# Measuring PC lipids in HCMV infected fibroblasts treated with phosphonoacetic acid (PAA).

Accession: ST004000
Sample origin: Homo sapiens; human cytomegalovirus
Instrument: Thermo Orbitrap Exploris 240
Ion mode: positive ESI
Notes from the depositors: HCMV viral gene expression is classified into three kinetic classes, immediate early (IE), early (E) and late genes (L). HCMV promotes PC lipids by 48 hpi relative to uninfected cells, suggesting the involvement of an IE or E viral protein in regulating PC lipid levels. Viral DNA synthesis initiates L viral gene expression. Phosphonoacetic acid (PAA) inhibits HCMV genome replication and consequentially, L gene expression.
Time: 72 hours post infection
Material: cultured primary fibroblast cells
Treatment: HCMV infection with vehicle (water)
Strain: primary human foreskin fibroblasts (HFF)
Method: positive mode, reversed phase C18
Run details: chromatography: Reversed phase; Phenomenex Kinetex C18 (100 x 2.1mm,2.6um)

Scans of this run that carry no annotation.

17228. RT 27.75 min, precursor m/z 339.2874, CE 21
64.051 3
83.086 3
165.933 3
206.963 3
243.909 3
256.263 6
257.266 8
287.856 3
339.288 100

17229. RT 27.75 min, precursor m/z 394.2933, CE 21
64.950 92
149.023 100
150.027 92
191.021 91
209.117 86
233.962 80
288.159 76

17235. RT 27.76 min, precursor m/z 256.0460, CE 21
194.009 65
256.046 100

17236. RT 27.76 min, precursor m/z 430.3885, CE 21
60.081 11
64.977 11
70.061 5
73.902 5
138.100 6
158.964 100
258.890 4
301.160 5
359.294 7
360.027 5
430.388 11

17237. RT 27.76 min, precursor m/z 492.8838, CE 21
85.101 4
102.128 100
103.131 6

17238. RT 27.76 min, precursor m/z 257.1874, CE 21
60.984 2
168.005 2
179.127 2
195.013 4
196.005 3
233.099 2
257.188 100

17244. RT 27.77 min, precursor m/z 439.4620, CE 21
57.052 62
74.097 100
92.128 58
341.125 61
369.661 73

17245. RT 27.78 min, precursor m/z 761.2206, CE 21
80.948 12
127.912 8
184.073 100
300.062 13
348.262 9
352.897 9
661.537 10
733.826 9
761.220 100

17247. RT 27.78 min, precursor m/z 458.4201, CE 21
107.089 87
145.983 100
163.802 82
287.953 78
401.933 81
442.477 82

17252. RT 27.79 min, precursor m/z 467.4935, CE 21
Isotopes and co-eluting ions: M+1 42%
74.096 100
94.917 62
102.127 80
129.922 68
336.372 88
386.782 78
394.169 84

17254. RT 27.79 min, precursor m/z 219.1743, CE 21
50.494 2
53.850 2
59.607 2
74.260 2
75.570 2
86.625 2
87.192 2
110.402 2
164.343 2
176.307 2
219.174 100

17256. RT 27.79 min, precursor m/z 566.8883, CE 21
65.073 41
87.034 46
158.964 100
219.046 44
343.036 41
358.068 40
405.830 42
486.010 46
519.104 46
533.174 46

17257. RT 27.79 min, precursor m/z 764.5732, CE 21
91.123 8
102.128 100
123.934 7
183.998 8
203.086 48
220.934 7
287.889 7
475.320 7
492.884 10
550.124 9
764.571 37

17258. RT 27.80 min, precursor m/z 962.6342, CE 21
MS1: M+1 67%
102.946 3
200.035 3
205.121 3
219.174 7
259.169 3
318.805 3
443.170 44
499.232 9
547.402 3
551.361 2
555.293 14
563.225 11
591.223 15
609.233 44
611.356 4
665.294 5
667.423 4
962.635 100

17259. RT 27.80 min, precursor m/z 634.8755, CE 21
133.922 91
294.938 100
351.259 74
384.685 82
423.319 69
430.052 75

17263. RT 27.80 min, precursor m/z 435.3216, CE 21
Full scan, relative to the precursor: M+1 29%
52.962 87
54.076 98
58.037 91
97.932 87
108.012 92
297.174 100
422.191 94

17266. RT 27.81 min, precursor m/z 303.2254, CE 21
56.058 17
72.079 15
75.899 17
102.128 100
126.904 17
238.281 15

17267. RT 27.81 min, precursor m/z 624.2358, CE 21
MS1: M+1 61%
88.112 51
147.174 35
170.840 41
221.084 67
271.696 33
295.102 38
344.149 37
437.891 32
624.236 100

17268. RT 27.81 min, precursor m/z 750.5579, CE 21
88.112 100
103.881 15
108.915 15
429.809 17
483.815 15
552.708 16
750.557 71

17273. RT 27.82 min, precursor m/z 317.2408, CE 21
102.128 100
128.926 22
165.071 19
193.156 20
198.843 20
211.203 18

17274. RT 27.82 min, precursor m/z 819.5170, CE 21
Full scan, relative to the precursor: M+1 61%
104.963 86
183.180 92
239.121 89
269.009 87
359.913 100
366.103 90
554.147 83

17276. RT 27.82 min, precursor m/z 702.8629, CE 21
158.964 100
184.073 53
202.090 100
278.116 63
294.941 90
311.841 66
368.194 59
457.017 59
695.674 62

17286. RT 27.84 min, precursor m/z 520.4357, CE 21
102.128 100
206.104 20
315.992 21
346.239 19

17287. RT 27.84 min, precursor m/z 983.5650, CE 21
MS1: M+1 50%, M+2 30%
166.911 3
449.156 3
516.512 3
983.564 100

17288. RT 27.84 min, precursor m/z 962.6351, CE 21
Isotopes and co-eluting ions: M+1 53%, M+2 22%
219.175 74
270.740 72
302.269 60
443.169 72
444.173 100
497.532 65
610.235 96

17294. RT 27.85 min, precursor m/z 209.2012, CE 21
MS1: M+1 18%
141.058 1
149.023 6
209.201 100

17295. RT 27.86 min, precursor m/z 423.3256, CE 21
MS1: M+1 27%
54.632 3
56.986 3
59.233 2
84.781 3
85.974 2
119.606 3
337.620 3
423.326 100

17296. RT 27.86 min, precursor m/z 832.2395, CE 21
149.045 7
203.085 33
221.085 15
225.042 8
239.094 6
281.052 11
285.009 10
293.902 6
299.062 21
330.273 6
355.070 63
401.047 7
413.267 10
415.040 8
429.089 10
565.265 7
832.240 100

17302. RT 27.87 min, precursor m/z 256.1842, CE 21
88.076 1
194.009 9
256.184 100

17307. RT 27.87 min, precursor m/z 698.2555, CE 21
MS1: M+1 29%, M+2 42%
149.045 81
221.084 100
225.043 84
239.094 65
246.110 61
341.151 69
397.024 64
427.703 62
442.270 61
492.755 62
640.450 63
689.266 63

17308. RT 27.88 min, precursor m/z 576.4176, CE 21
88.112 100
102.128 76
117.889 36
148.941 44
223.978 51
427.914 42
491.594 40

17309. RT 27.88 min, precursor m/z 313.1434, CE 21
62.977 95
144.997 90
298.832 100

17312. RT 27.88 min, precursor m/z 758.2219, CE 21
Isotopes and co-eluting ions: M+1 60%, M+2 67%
102.871 2
140.097 2
149.045 7
175.183 2
203.085 12
221.084 5
225.044 4
239.095 3
281.051 11
299.062 22
326.966 2
341.018 7
355.070 10
359.029 13
383.700 2
415.035 11
429.090 12
503.108 11
585.001 2
683.018 2
758.221 100

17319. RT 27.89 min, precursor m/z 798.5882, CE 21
88.917 17
92.115 17
124.095 17
128.838 16
135.838 16
157.094 19
203.086 100
210.051 19
212.851 19
281.231 20
309.167 16
479.142 18
683.102 19
789.770 21

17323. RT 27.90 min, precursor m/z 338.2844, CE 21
169.123 2
247.245 3
256.264 17
303.305 4
313.061 3
321.315 6
338.285 100

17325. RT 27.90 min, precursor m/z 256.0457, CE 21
88.076 9
102.091 6
194.009 65
256.046 100

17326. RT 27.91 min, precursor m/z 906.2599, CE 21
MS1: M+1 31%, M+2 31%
121.931 16
319.301 15
355.070 41
429.091 21
430.821 15
859.028 20
906.259 100

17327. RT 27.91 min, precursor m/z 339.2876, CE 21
50.943 8
119.890 8
336.390 8
339.288 100

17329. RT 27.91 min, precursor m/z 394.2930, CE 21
59.901 94
61.984 77
68.902 75
87.889 78
89.060 93
150.027 100
209.117 99
284.253 88

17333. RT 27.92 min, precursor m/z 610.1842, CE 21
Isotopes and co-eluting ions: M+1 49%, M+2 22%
73.047 15
221.085 15
250.933 11
281.053 10
299.062 25
355.070 94
420.396 9
473.908 10
508.116 9
508.481 9
532.510 10
548.671 9
562.507 11
610.186 100
